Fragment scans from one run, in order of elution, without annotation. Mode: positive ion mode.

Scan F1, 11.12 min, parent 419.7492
[86.097, 77]
[124.999, 59]
[140.984, 20]
[142.980, 15]
[153.993, 15]
[154.997, 15]
[163.015, 56]
[166.065, 14]
[167.006, 21]
[169.014, 20]
[170.995, 12]
[184.074, 100]
[185.073, 17]
[186.996, 17]
[189.006, 22]
[195.060, 12]
[207.049, 14]
[223.025, 22]
[225.047, 19]
[229.038, 26]
[263.060, 24]
[265.071, 28]
[358.169, 28]
[359.173, 16]
[361.166, 55]
[362.170, 13]
[363.162, 22]
[365.192, 12]

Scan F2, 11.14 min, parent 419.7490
[86.097, 60]
[124.998, 26]
[131.003, 10]
[140.996, 10]
[157.014, 16]
[163.016, 21]
[165.023, 10]
[169.017, 12]
[174.990, 10]
[177.021, 9]
[181.026, 9]
[184.074, 100]
[189.007, 13]
[199.026, 10]
[203.022, 12]
[205.025, 9]
[207.066, 8]
[211.007, 9]
[211.027, 14]
[217.053, 9]
[223.026, 21]
[229.040, 30]
[241.039, 11]
[267.070, 8]
[283.263, 9]
[358.169, 20]
[359.168, 9]
[361.171, 31]

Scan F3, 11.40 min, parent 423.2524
[86.097, 87]
[116.985, 29]
[125.001, 42]
[142.986, 22]
[155.017, 22]
[159.015, 35]
[163.015, 57]
[167.037, 28]
[170.996, 26]
[173.009, 26]
[174.992, 31]
[176.993, 24]
[184.074, 100]
[187.005, 25]
[189.004, 24]
[191.004, 31]
[203.019, 30]
[213.022, 33]
[251.040, 24]
[253.036, 22]
[341.201, 35]
[359.213, 35]
[361.210, 30]
[362.165, 25]
[377.221, 95]
[395.232, 58]
[396.235, 20]
[397.223, 31]

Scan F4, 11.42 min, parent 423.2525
[86.096, 80]
[87.102, 24]
[124.998, 41]
[163.016, 51]
[174.991, 46]
[176.983, 35]
[177.008, 36]
[181.022, 30]
[184.073, 100]
[185.080, 28]
[187.006, 27]
[189.005, 46]
[191.001, 68]
[203.024, 25]
[205.032, 32]
[211.075, 25]
[240.240, 25]
[251.039, 31]
[265.052, 26]
[341.200, 32]
[343.197, 28]
[359.206, 46]
[361.211, 35]
[377.219, 81]
[379.227, 47]
[395.232, 91]
[397.239, 29]
[419.253, 40]

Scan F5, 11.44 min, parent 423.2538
[86.097, 65]
[121.031, 14]
[131.002, 14]
[142.979, 14]
[156.994, 18]
[163.017, 64]
[174.992, 27]
[176.983, 14]
[184.075, 100]
[185.014, 19]
[185.077, 31]
[186.991, 26]
[191.004, 27]
[191.995, 14]
[201.003, 18]
[203.028, 13]
[208.047, 16]
[211.027, 15]
[220.063, 14]
[225.023, 18]
[226.037, 15]
[231.031, 17]
[243.039, 14]
[256.072, 19]
[258.014, 19]
[265.053, 19]
[276.028, 14]
[419.258, 16]

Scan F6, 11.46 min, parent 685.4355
[89.060, 2]
[121.016, 7]
[134.920, 2]
[184.073, 10]
[205.082, 3]
[219.160, 2]
[228.098, 2]
[233.000, 2]
[271.103, 2]
[293.069, 3]
[404.209, 2]
[410.153, 2]
[425.214, 2]
[440.205, 3]
[445.913, 2]
[529.615, 2]
[564.164, 2]
[567.385, 3]
[602.585, 2]
[609.876, 3]
[616.494, 2]
[651.290, 4]
[652.401, 3]
[666.431, 2]
[674.757, 3]
[682.384, 2]
[683.276, 2]
[685.438, 100]

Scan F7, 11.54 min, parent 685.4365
[102.090, 2]
[184.075, 15]
[184.107, 2]
[195.098, 3]
[214.985, 2]
[239.991, 2]
[281.169, 2]
[291.703, 2]
[319.712, 2]
[329.077, 2]
[340.180, 2]
[360.041, 3]
[373.926, 2]
[382.152, 2]
[384.135, 2]
[388.023, 3]
[439.099, 4]
[478.328, 3]
[578.512, 2]
[609.402, 3]
[641.985, 3]
[643.522, 2]
[646.466, 2]
[665.455, 2]
[682.632, 2]
[682.868, 2]
[683.445, 4]
[685.437, 100]

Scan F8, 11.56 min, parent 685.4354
[105.070, 5]
[125.005, 3]
[149.049, 3]
[170.093, 4]
[184.076, 18]
[185.081, 5]
[197.994, 2]
[221.083, 3]
[223.057, 2]
[287.069, 3]
[299.055, 2]
[303.142, 3]
[319.221, 2]
[321.078, 3]
[335.146, 5]
[337.163, 3]
[355.237, 3]
[359.037, 4]
[383.180, 3]
[384.147, 2]
[440.212, 3]
[488.393, 3]
[490.180, 3]
[496.277, 3]
[504.352, 3]
[514.836, 3]
[667.485, 3]
[685.437, 100]

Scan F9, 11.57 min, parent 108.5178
[79.001, 11]
[88.006, 20]
[89.000, 14]
[90.005, 18]
[97.009, 82]
[98.008, 65]
[100.015, 14]
[106.013, 100]
[107.014, 10]

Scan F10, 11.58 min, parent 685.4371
[90.031, 3]
[95.048, 3]
[95.087, 3]
[147.091, 4]
[184.076, 22]
[224.068, 2]
[262.822, 2]
[269.146, 3]
[285.009, 4]
[294.771, 3]
[332.038, 3]
[335.019, 3]
[359.011, 3]
[371.092, 4]
[393.177, 3]
[401.244, 3]
[451.265, 3]
[469.469, 3]
[491.473, 2]
[497.261, 3]
[519.730, 3]
[545.542, 5]
[552.332, 5]
[558.053, 3]
[590.717, 3]
[609.435, 3]
[669.482, 3]
[685.438, 100]

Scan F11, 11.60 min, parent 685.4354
[104.110, 3]
[158.958, 3]
[172.997, 2]
[184.074, 13]
[199.057, 2]
[257.906, 2]
[272.180, 2]
[295.152, 2]
[309.208, 2]
[317.203, 3]
[324.259, 2]
[337.128, 2]
[355.076, 2]
[357.078, 1]
[371.111, 2]
[373.795, 2]
[383.133, 4]
[411.168, 3]
[504.360, 2]
[508.494, 4]
[540.534, 2]
[552.341, 2]
[591.576, 2]
[598.939, 3]
[664.330, 2]
[664.486, 2]
[665.460, 2]
[685.437, 100]

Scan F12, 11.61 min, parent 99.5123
[78.998, 18]
[79.996, 5]
[84.000, 4]
[88.005, 49]
[89.002, 14]
[93.001, 4]
[96.893, 4]
[97.010, 100]
[98.010, 10]

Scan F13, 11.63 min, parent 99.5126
[78.931, 5]
[78.999, 27]
[83.942, 5]
[83.999, 18]
[84.993, 4]
[88.004, 50]
[93.007, 9]
[97.010, 100]
[97.075, 4]
[98.008, 20]

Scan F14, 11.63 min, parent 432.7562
[86.096, 47]
[124.999, 16]
[140.985, 10]
[142.982, 17]
[163.015, 38]
[166.059, 10]
[168.982, 10]
[170.974, 11]
[174.988, 14]
[177.019, 11]
[181.025, 12]
[184.074, 100]
[185.012, 10]
[187.006, 14]
[189.005, 34]
[195.002, 9]
[203.022, 18]
[205.016, 15]
[213.037, 9]
[229.041, 12]
[233.058, 13]
[267.093, 9]
[342.190, 10]
[361.170, 10]
[362.184, 10]
[363.163, 11]
[419.250, 15]
[420.249, 9]

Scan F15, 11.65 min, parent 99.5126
[78.996, 4]
[80.000, 7]
[83.995, 4]
[88.005, 67]
[89.003, 15]
[94.002, 6]
[96.017, 6]
[97.010, 100]
[97.998, 6]

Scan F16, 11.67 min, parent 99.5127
[79.000, 11]
[79.995, 8]
[80.052, 3]
[88.005, 72]
[89.003, 21]
[97.010, 100]
[98.007, 29]

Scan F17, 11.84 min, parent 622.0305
[115.074, 5]
[119.000, 4]
[171.105, 6]
[184.084, 5]
[190.972, 4]
[203.974, 4]
[231.904, 4]
[232.924, 6]
[254.926, 5]
[255.971, 4]
[269.939, 6]
[287.951, 4]
[311.959, 4]
[331.961, 6]
[339.255, 9]
[393.974, 9]
[394.961, 6]
[411.985, 4]
[415.966, 5]
[417.074, 5]
[446.400, 4]
[475.999, 5]
[491.287, 5]
[540.003, 9]
[618.413, 5]
[619.489, 12]
[620.497, 6]
[622.031, 100]

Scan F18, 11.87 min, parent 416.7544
[85.064, 44]
[86.095, 40]
[119.084, 37]
[125.002, 100]
[131.005, 78]
[140.985, 42]
[143.029, 44]
[173.098, 41]
[175.001, 68]
[184.075, 91]
[197.042, 38]
[202.951, 49]
[207.012, 41]
[211.083, 40]
[211.959, 46]
[229.030, 53]
[239.239, 37]
[275.091, 43]
[279.259, 40]
[287.151, 37]
[330.972, 44]
[346.137, 44]
[358.174, 39]
[362.115, 50]
[385.944, 54]
[391.213, 52]
[393.197, 44]
[405.282, 78]

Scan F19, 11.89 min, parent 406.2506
[85.103, 7]
[86.097, 43]
[125.001, 22]
[140.984, 9]
[143.000, 11]
[163.015, 31]
[170.993, 14]
[174.990, 8]
[181.029, 8]
[182.995, 7]
[183.032, 8]
[184.075, 56]
[185.009, 10]
[189.007, 23]
[191.002, 15]
[195.069, 8]
[199.023, 7]
[207.050, 7]
[211.025, 7]
[217.041, 9]
[225.042, 17]
[229.035, 7]
[239.057, 13]
[334.165, 12]
[335.152, 16]
[337.167, 100]
[338.169, 14]
[339.164, 22]

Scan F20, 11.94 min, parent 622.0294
[107.082, 4]
[164.954, 5]
[172.985, 5]
[182.968, 10]
[184.074, 10]
[189.209, 5]
[203.019, 5]
[227.962, 6]
[228.909, 12]
[236.235, 4]
[245.945, 11]
[246.923, 7]
[285.948, 4]
[287.952, 4]
[289.941, 6]
[291.883, 6]
[311.950, 8]
[331.959, 5]
[339.254, 17]
[363.183, 4]
[393.968, 7]
[457.975, 8]
[539.987, 5]
[558.022, 6]
[601.990, 5]
[619.487, 42]
[620.505, 17]
[622.027, 100]

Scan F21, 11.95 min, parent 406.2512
[86.096, 52]
[125.000, 48]
[136.999, 10]
[140.986, 14]
[156.980, 11]
[163.015, 37]
[169.023, 10]
[171.032, 8]
[172.990, 8]
[174.991, 15]
[176.985, 21]
[181.026, 14]
[184.074, 68]
[185.012, 17]
[189.006, 35]
[191.000, 8]
[197.014, 10]
[199.027, 9]
[201.009, 10]
[203.022, 12]
[225.042, 10]
[239.057, 13]
[334.170, 26]
[335.159, 16]
[336.155, 9]
[337.169, 100]
[338.169, 27]
[339.165, 35]

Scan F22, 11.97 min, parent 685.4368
[133.086, 2]
[184.073, 23]
[199.026, 1]
[207.031, 1]
[252.022, 1]
[254.250, 2]
[259.116, 1]
[285.008, 1]
[297.175, 2]
[328.079, 1]
[373.108, 1]
[391.198, 2]
[404.324, 1]
[440.198, 3]
[465.331, 1]
[496.260, 1]
[498.112, 1]
[523.303, 1]
[536.309, 1]
[608.378, 1]
[657.448, 1]
[663.799, 2]
[664.366, 1]
[665.454, 2]
[681.694, 1]
[682.613, 1]
[683.595, 1]
[685.438, 100]

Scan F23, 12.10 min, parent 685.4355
[86.097, 3]
[104.107, 4]
[125.000, 7]
[184.074, 100]
[185.078, 3]
[225.043, 2]
[359.030, 2]
[665.438, 2]
[685.436, 70]

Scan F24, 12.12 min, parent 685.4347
[86.095, 2]
[104.108, 3]
[125.001, 5]
[184.073, 100]
[185.082, 5]
[685.435, 64]

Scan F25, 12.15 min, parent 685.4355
[86.097, 5]
[124.999, 11]
[184.074, 100]
[185.074, 5]
[685.436, 56]

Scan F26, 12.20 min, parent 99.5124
[75.940, 3]
[79.000, 5]
[84.996, 3]
[88.005, 60]
[89.002, 10]
[93.003, 5]
[97.010, 100]
[97.063, 5]
[97.117, 5]
[98.008, 31]

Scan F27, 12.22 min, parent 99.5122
[78.997, 4]
[79.998, 6]
[88.004, 49]
[89.000, 4]
[97.010, 100]
[98.008, 11]

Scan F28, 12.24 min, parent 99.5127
[78.998, 7]
[87.952, 7]
[88.005, 80]
[92.983, 7]
[93.126, 3]
[96.903, 8]
[97.010, 100]
[98.009, 22]

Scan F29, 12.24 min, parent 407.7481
[86.096, 34]
[95.084, 10]
[125.002, 17]
[153.023, 14]
[163.014, 30]
[167.037, 25]
[170.994, 10]
[174.993, 16]
[179.010, 9]
[184.073, 90]
[184.984, 9]
[185.013, 19]
[189.007, 37]
[191.000, 13]
[193.052, 9]
[199.026, 14]
[217.040, 9]
[225.045, 26]
[229.039, 12]
[239.063, 16]
[253.076, 15]
[262.254, 10]
[264.267, 11]
[337.167, 100]
[338.173, 16]
[339.164, 48]
[357.199, 11]
[407.749, 19]

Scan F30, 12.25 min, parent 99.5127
[79.002, 4]
[86.939, 3]
[87.955, 3]
[88.005, 53]
[88.108, 2]
[89.001, 4]
[97.010, 100]
[97.131, 5]

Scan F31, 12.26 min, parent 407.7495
[81.068, 9]
[86.098, 34]
[125.002, 24]
[131.001, 9]
[140.985, 20]
[142.978, 10]
[143.004, 12]
[163.016, 25]
[170.996, 12]
[174.987, 9]
[182.995, 15]
[184.074, 57]
[185.011, 15]
[189.008, 25]
[191.001, 14]
[191.038, 13]
[203.020, 16]
[209.082, 10]
[225.043, 22]
[229.039, 11]
[239.059, 15]
[272.995, 9]
[289.139, 9]
[334.171, 15]
[335.152, 13]
[337.167, 100]
[338.174, 14]
[339.169, 31]

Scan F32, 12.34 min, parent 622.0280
[191.958, 6]
[223.938, 6]
[227.924, 5]
[229.917, 5]
[243.946, 4]
[245.939, 5]
[245.999, 5]
[246.926, 6]
[264.266, 4]
[269.927, 4]
[277.139, 4]
[289.953, 6]
[293.175, 4]
[319.167, 4]
[393.971, 7]
[396.945, 4]
[427.992, 4]
[455.984, 12]
[472.241, 4]
[475.995, 6]
[477.991, 4]
[478.987, 5]
[520.027, 5]
[539.999, 15]
[558.015, 9]
[619.486, 8]
[620.399, 4]
[622.030, 100]

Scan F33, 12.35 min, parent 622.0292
[125.995, 5]
[127.036, 5]
[127.987, 4]
[167.999, 4]
[225.927, 7]
[237.239, 5]
[241.939, 6]
[247.933, 8]
[249.897, 5]
[250.911, 8]
[257.927, 4]
[264.284, 5]
[269.942, 11]
[303.247, 4]
[311.953, 5]
[338.030, 5]
[349.967, 5]
[351.960, 6]
[353.002, 5]
[388.298, 4]
[393.964, 6]
[403.237, 4]
[419.289, 4]
[558.023, 9]
[618.664, 5]
[619.500, 10]
[620.494, 9]
[622.028, 100]

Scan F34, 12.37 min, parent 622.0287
[127.989, 3]
[131.957, 3]
[153.062, 4]
[184.075, 9]
[267.948, 4]
[285.950, 7]
[292.929, 4]
[312.085, 4]
[329.958, 8]
[339.250, 9]
[349.954, 3]
[375.969, 3]
[386.903, 3]
[393.999, 6]
[413.974, 8]
[415.981, 5]
[477.988, 3]
[540.010, 6]
[541.004, 4]
[552.341, 3]
[557.423, 4]
[557.997, 4]
[588.293, 3]
[601.573, 4]
[619.420, 6]
[619.488, 13]
[620.313, 3]
[622.033, 100]

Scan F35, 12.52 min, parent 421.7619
[86.097, 48]
[95.087, 18]
[104.111, 13]
[123.083, 12]
[124.999, 23]
[140.983, 16]
[143.003, 14]
[157.018, 13]
[163.017, 45]
[166.059, 12]
[167.006, 14]
[167.042, 14]
[174.985, 16]
[181.047, 13]
[184.074, 100]
[185.013, 18]
[189.005, 34]
[197.005, 12]
[223.094, 14]
[227.026, 20]
[231.044, 15]
[239.060, 19]
[239.131, 12]
[243.056, 12]
[334.172, 13]
[337.165, 79]
[339.161, 20]
[421.758, 46]

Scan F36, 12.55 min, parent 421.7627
[86.097, 33]
[124.999, 14]
[149.016, 9]
[151.007, 8]
[154.963, 9]
[163.016, 15]
[166.996, 14]
[174.987, 10]
[179.041, 8]
[184.075, 73]
[185.008, 12]
[185.080, 9]
[187.003, 14]
[191.037, 11]
[192.001, 10]
[195.071, 12]
[203.021, 13]
[209.019, 9]
[209.076, 9]
[213.041, 9]
[225.042, 26]
[239.059, 37]
[337.167, 100]
[338.170, 29]
[339.161, 50]
[359.201, 9]
[395.238, 9]
[421.767, 26]

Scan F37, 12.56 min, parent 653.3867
[119.086, 3]
[139.073, 4]
[151.150, 4]
[170.055, 3]
[170.093, 6]
[179.067, 3]
[183.064, 3]
[184.080, 4]
[185.076, 3]
[199.060, 5]
[216.093, 3]
[217.038, 4]
[235.036, 3]
[263.130, 3]
[307.302, 4]
[309.240, 4]
[339.167, 4]
[366.169, 3]
[366.202, 3]
[383.998, 4]
[459.295, 3]
[521.310, 4]
[526.188, 4]
[580.294, 3]
[649.432, 3]
[650.537, 4]
[651.406, 4]
[653.392, 100]

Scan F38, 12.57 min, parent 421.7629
[86.098, 44]
[109.102, 24]
[124.998, 28]
[154.962, 27]
[156.990, 16]
[163.015, 18]
[170.998, 29]
[172.992, 15]
[174.991, 29]
[176.992, 28]
[181.035, 19]
[184.073, 100]
[185.010, 30]
[189.007, 37]
[190.998, 28]
[198.999, 19]
[204.022, 15]
[211.072, 15]
[213.019, 24]
[225.048, 24]
[227.060, 18]
[241.072, 15]
[335.157, 20]
[337.166, 79]
[338.166, 15]
[339.162, 55]
[363.189, 19]
[381.704, 15]

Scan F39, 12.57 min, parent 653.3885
[87.035, 6]
[111.040, 5]
[179.070, 6]
[198.998, 5]
[215.022, 5]
[227.133, 6]
[229.194, 5]
[255.121, 4]
[281.062, 8]
[281.303, 6]
[283.184, 5]
[306.279, 12]
[337.166, 4]
[353.037, 5]
[354.158, 5]
[359.219, 6]
[365.196, 5]
[389.911, 4]
[404.230, 4]
[433.104, 5]
[435.282, 4]
[463.323, 5]
[584.510, 6]
[604.384, 4]
[637.763, 5]
[641.246, 5]
[650.447, 11]
[653.389, 100]

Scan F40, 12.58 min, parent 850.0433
[86.098, 8]
[95.086, 6]
[111.973, 4]
[121.105, 5]
[125.000, 15]
[163.016, 8]
[175.988, 5]
[184.074, 100]
[227.922, 6]
[234.930, 4]
[234.965, 4]
[277.968, 4]
[297.933, 7]
[305.985, 6]
[317.935, 4]
[478.346, 6]
[503.345, 4]
[504.352, 6]
[575.494, 8]
[576.520, 6]
[693.996, 5]
[807.929, 6]
[808.001, 53]
[809.001, 19]
[809.053, 5]
[832.577, 4]
[833.593, 7]
[846.637, 5]

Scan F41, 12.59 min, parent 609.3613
[97.064, 4]
[97.102, 7]
[99.049, 7]
[99.119, 5]
[106.932, 8]
[113.133, 4]
[125.047, 4]
[139.077, 5]
[181.085, 5]
[227.088, 10]
[254.006, 4]
[271.109, 4]
[279.232, 5]
[283.273, 4]
[311.076, 4]
[351.187, 4]
[353.267, 4]
[359.185, 6]
[380.915, 4]
[481.199, 4]
[483.265, 5]
[483.937, 4]
[512.706, 4]
[545.198, 5]
[565.520, 4]
[590.578, 5]
[606.377, 6]
[609.365, 100]

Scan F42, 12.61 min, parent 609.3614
[120.989, 4]
[123.055, 4]
[152.078, 6]
[155.064, 5]
[170.048, 4]
[174.970, 5]
[180.080, 5]
[180.125, 6]
[181.074, 6]
[183.061, 4]
[183.095, 4]
[184.072, 15]
[189.131, 5]
[199.056, 6]
[223.091, 6]
[250.230, 5]
[287.108, 7]
[309.333, 5]
[311.149, 5]
[326.103, 5]
[367.103, 5]
[367.167, 5]
[412.832, 5]
[433.338, 6]
[560.094, 4]
[565.560, 7]
[607.576, 4]
[609.358, 100]

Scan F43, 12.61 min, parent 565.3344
[81.028, 3]
[81.072, 7]
[119.948, 5]
[124.048, 5]
[170.056, 5]
[178.088, 5]
[185.133, 5]
[209.191, 4]
[237.076, 3]
[249.113, 4]
[282.279, 10]
[293.137, 5]
[308.295, 6]
[310.309, 7]
[312.327, 4]
[327.260, 4]
[327.305, 3]
[343.170, 4]
[391.216, 5]
[426.292, 3]
[445.719, 4]
[544.323, 3]
[547.500, 4]
[551.352, 3]
[562.468, 4]
[563.348, 4]
[563.427, 5]
[565.335, 100]

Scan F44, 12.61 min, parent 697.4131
[86.094, 4]
[117.091, 3]
[184.075, 26]
[192.181, 4]
[199.083, 3]
[199.102, 4]
[203.021, 3]
[209.060, 4]
[250.118, 3]
[252.270, 6]
[264.271, 42]
[265.246, 4]
[265.273, 8]
[267.101, 4]
[271.119, 5]
[282.286, 7]
[283.285, 3]
[395.192, 4]
[430.087, 4]
[491.452, 3]
[520.508, 8]
[521.529, 6]
[648.522, 3]
[682.560, 17]
[683.557, 4]
[683.591, 5]
[694.318, 4]
[697.416, 100]

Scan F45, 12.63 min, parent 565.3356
[91.054, 7]
[124.995, 4]
[181.868, 3]
[197.008, 4]
[214.080, 3]
[223.063, 3]
[245.064, 3]
[279.240, 3]
[281.293, 8]
[282.275, 15]
[283.284, 9]
[306.199, 4]
[308.302, 5]
[309.174, 4]
[310.309, 12]
[313.270, 6]
[378.239, 3]
[407.396, 3]
[431.117, 4]
[448.384, 3]
[467.800, 5]
[519.368, 3]
[529.491, 5]
[545.474, 5]
[548.525, 3]
[563.321, 5]
[563.540, 6]
[565.336, 100]

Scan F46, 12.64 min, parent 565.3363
[89.125, 4]
[125.056, 4]
[132.974, 5]
[133.096, 5]
[143.103, 5]
[147.010, 5]
[179.069, 4]
[193.079, 5]
[237.112, 4]
[251.115, 7]
[263.115, 5]
[281.254, 4]
[282.278, 22]
[287.194, 5]
[307.271, 5]
[310.318, 19]
[315.148, 4]
[327.340, 6]
[331.205, 4]
[377.244, 4]
[505.258, 6]
[510.198, 4]
[512.502, 4]
[515.510, 6]
[526.454, 4]
[547.497, 5]
[563.385, 5]
[565.335, 100]

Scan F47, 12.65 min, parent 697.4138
[135.119, 4]
[138.055, 5]
[155.031, 5]
[184.074, 56]
[200.092, 4]
[237.105, 4]
[253.085, 4]
[264.265, 21]
[265.281, 4]
[287.706, 5]
[315.137, 4]
[323.188, 5]
[325.157, 6]
[335.140, 4]
[381.230, 5]
[387.225, 5]
[422.194, 4]
[432.314, 4]
[446.125, 4]
[464.266, 5]
[520.520, 9]
[555.178, 5]
[682.575, 6]
[683.568, 5]
[695.299, 6]
[695.456, 4]
[695.643, 4]
[697.415, 100]

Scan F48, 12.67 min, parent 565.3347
[93.031, 5]
[99.082, 5]
[110.104, 5]
[115.076, 6]
[133.089, 5]
[149.130, 5]
[157.013, 5]
[184.075, 11]
[199.062, 6]
[259.243, 5]
[269.084, 4]
[273.191, 5]
[275.162, 4]
[280.262, 8]
[282.279, 10]
[299.303, 5]
[300.295, 4]
[308.302, 7]
[310.312, 16]
[311.327, 7]
[316.142, 5]
[327.328, 6]
[330.333, 4]
[409.763, 6]
[417.199, 5]
[545.324, 4]
[553.790, 4]
[565.337, 100]

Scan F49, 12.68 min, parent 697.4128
[119.093, 6]
[123.044, 3]
[146.981, 3]
[160.974, 4]
[167.102, 3]
[177.093, 3]
[184.074, 15]
[190.993, 3]
[200.962, 3]
[225.043, 3]
[230.164, 3]
[243.176, 4]
[255.123, 4]
[265.140, 3]
[279.119, 3]
[291.108, 4]
[335.237, 3]
[369.141, 3]
[416.307, 3]
[477.266, 3]
[491.972, 4]
[493.319, 3]
[526.296, 3]
[660.413, 3]
[694.288, 5]
[694.714, 5]
[695.732, 3]
[697.414, 100]

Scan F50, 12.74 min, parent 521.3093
[121.062, 4]
[139.038, 3]
[175.006, 3]
[179.109, 4]
[184.074, 14]
[223.100, 4]
[225.040, 3]
[243.136, 5]
[255.123, 5]
[272.115, 3]
[281.039, 3]
[301.284, 4]
[302.293, 4]
[303.812, 3]
[311.123, 3]
[337.171, 4]
[360.034, 3]
[375.805, 3]
[392.302, 4]
[403.277, 8]
[404.305, 4]
[429.256, 4]
[460.306, 3]
[478.321, 4]
[518.457, 8]
[519.267, 4]
[519.320, 5]
[521.306, 100]

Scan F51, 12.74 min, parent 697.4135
[81.069, 3]
[95.088, 4]
[110.070, 4]
[119.082, 4]
[126.059, 4]
[164.085, 4]
[173.130, 4]
[184.075, 31]
[189.168, 4]
[199.059, 4]
[211.096, 5]
[221.121, 3]
[223.097, 3]
[253.216, 4]
[271.153, 7]
[316.142, 4]
[317.207, 4]
[420.266, 3]
[467.221, 4]
[482.355, 4]
[524.322, 3]
[585.306, 4]
[639.552, 5]
[651.396, 5]
[693.466, 5]
[695.403, 3]
[695.485, 4]
[697.414, 100]

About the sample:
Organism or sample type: Homo sapiens
MS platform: maXis 4G
Preparation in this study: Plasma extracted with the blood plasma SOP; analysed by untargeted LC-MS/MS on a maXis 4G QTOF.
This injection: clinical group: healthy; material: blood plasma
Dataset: Nobel twin study blood plasma
MassIVE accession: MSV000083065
